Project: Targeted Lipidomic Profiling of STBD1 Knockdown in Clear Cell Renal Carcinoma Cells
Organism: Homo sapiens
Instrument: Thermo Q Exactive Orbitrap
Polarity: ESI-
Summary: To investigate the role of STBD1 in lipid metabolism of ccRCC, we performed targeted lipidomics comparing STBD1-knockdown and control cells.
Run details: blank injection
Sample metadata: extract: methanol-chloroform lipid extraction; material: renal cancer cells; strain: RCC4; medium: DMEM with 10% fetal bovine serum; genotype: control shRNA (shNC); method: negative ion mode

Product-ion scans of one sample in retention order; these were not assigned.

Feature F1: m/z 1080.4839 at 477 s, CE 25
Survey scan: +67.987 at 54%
> 1050.5320   11
> 918.5835   11
> 855.7271   11
> 758.8159   11
> 740.5449   100
> 310.9508   22
> 288.2922   30
> 187.9827   10
> 176.1999   12
> 112.9840   31

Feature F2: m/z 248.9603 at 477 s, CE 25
> 112.9844   100

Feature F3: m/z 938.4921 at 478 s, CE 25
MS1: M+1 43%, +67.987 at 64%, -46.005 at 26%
> 465.0938   39
> 445.8156   35
> 378.9738   38
> 347.0278   42
> 328.9955   98
> 310.9852   57
> 304.9358   77
> 236.9486   100
> 196.9699   35

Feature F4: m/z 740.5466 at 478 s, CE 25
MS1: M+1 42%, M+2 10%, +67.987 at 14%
> 740.5466   50
> 469.2594   4
> 451.2499   2
> 377.2092   3
> 288.2926   100
> 241.2171   37
> 171.0056   3
> 152.9950   8

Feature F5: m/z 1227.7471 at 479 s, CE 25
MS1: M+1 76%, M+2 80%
> 1186.9486   43
> 1163.2299   43
> 969.6035   95
> 962.7393   47
> 915.5966   73
> 876.6631   46
> 644.8344   43
> 334.0295   39
> 221.1548   100
> 94.8576   41

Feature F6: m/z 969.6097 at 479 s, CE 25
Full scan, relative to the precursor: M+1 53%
> 969.6055   85
> 871.3467   34
> 823.7959   31
> 751.4402   68
> 581.1118   100
> 533.2744   62
> 482.1600   31
> 205.1573   35
> 87.9394   33

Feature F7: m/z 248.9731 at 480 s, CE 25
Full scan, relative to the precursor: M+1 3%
> 248.9731   100
> 112.9844   1

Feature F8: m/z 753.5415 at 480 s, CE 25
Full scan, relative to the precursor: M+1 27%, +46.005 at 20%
> 753.5392   19
> 666.5095   82
> 405.4573   16
> 395.2202   30
> 377.2119   84
> 288.2921   38
> 241.2177   100
> 152.9951   44
> 114.9975   13
> 78.9572   22

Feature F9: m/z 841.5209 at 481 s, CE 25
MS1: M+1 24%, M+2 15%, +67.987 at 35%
> 773.5309   58
> 758.9409   13
> 620.2812   10
> 581.0397   30
> 349.8536   10
> 331.3623   11
> 298.1202   11
> 296.9243   11
> 281.2489   100

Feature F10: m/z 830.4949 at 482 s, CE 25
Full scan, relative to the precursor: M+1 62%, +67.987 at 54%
> 821.7569   12
> 762.5060   24
> 642.3531   14
> 612.8318   12
> 523.3521   11
> 482.4610   11
> 478.2986   11
> 301.2177   100
> 281.2485   65
> 257.2277   18

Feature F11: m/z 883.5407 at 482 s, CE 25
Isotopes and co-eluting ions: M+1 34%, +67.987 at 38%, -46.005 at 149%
> 867.3210   3
> 691.4891   2
> 687.5457   12
> 588.6558   2
> 180.9729   4
> 112.9843   100
> 109.0624   2

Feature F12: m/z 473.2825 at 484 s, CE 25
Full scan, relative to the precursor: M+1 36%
> 473.2821   100
> 409.0436   4
> 309.2841   5
> 308.7377   4

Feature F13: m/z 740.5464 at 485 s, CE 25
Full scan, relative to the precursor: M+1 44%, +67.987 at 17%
> 740.5465   49
> 688.5463   7
> 469.2594   4
> 377.2102   4
> 288.3261   2
> 288.2926   100
> 287.2871   2
> 241.2171   40
> 171.0057   2
> 152.9952   9

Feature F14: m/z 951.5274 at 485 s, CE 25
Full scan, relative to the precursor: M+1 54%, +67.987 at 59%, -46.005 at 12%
> 892.8732   2
> 248.9605   9
> 180.9728   10
> 112.9844   100

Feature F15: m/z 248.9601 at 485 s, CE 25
> 112.9844   100

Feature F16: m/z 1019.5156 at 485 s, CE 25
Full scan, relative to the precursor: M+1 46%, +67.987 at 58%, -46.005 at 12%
> 316.9450   4
> 248.9599   22
> 180.9720   12
> 112.9844   100

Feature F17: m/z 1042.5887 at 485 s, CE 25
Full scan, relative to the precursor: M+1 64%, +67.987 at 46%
> 860.6074   16
> 416.1307   6
> 203.5650   6
> 128.7581   5
> 112.9844   100
> 109.7358   5
> 97.4776   32

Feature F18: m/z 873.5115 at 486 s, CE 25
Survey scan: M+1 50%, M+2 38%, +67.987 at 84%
> 687.5461   16
> 305.2482   7
> 241.0120   9
> 170.9442   8
> 161.1113   5
> 112.9841   7
> 102.9555   100

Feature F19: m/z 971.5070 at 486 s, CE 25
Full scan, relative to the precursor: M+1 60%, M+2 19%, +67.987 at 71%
> 835.5330   100
> 281.2493   20
> 171.1908   8
> 80.0673   8

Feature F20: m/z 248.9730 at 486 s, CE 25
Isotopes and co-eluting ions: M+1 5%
> 248.9731   100
> 112.9844   2

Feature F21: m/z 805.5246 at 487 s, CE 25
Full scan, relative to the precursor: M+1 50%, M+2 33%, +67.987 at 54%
> 687.5415   15
> 624.4413   4
> 463.7577   4
> 334.3299   4
> 297.2598   4
> 236.8296   4
> 139.9822   4
> 102.9554   100

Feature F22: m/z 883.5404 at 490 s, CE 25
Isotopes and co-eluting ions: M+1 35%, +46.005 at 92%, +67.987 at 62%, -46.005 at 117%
> 759.5291   2
> 687.5427   9
> 647.3463   3
> 475.2745   3
> 287.1394   2
> 220.9983   2
> 216.2462   2
> 180.9723   7
> 168.1506   2
> 112.9844   100

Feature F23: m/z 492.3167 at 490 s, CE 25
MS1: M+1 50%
> 492.3165   53
> 427.9784   23
> 420.6934   22
> 271.8820   22
> 221.8325   19
> 116.9270   100
> 115.9194   87
> 100.9320   43
> 87.8774   19

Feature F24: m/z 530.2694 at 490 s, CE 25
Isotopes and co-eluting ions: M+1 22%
> 485.2758   60
> 162.1783   42
> 161.8930   70
> 145.9281   36
> 144.9217   41
> 141.0088   42
> 116.9269   98
> 115.9196   100
> 101.1392   41
> 99.9237   60

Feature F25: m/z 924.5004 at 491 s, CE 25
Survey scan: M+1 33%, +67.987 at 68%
> 924.5010   37
> 856.5059   100
> 637.7163   22
> 546.2853   42
> 419.2593   35
> 366.2087   20
> 283.2646   33
> 192.0389   21
> 190.1726   20
> 152.9944   49

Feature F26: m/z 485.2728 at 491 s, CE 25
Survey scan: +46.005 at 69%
> 485.2719   42
> 400.8696   6
> 288.7941   6
> 156.8734   5
> 116.9272   100
> 115.9195   80
> 100.9322   25

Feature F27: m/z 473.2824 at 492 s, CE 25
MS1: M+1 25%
> 473.2820   100
> 318.0797   2
> 204.0537   2
> 124.1587   2
> 79.0177   2

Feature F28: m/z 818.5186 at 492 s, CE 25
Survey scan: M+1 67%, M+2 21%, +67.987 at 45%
> 722.6151   4
> 232.7688   3
> 112.9843   100
> 97.4800   8
> 97.4742   3
> 94.1406   3

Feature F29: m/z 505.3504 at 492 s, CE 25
> 505.3572   100
> 316.1490   53
> 155.2086   44
> 147.9124   51
> 127.4391   39
> 97.4775   52
> 85.1786   35
> 77.4327   34

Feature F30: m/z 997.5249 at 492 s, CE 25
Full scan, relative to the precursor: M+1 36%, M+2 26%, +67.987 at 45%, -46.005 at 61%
> 884.2247   15
> 861.5499   100
> 763.2914   13
> 494.0362   14
> 417.2424   22
> 345.8719   14
> 310.7454   13
> 281.2474   37
> 253.7354   13
> 112.0480   16
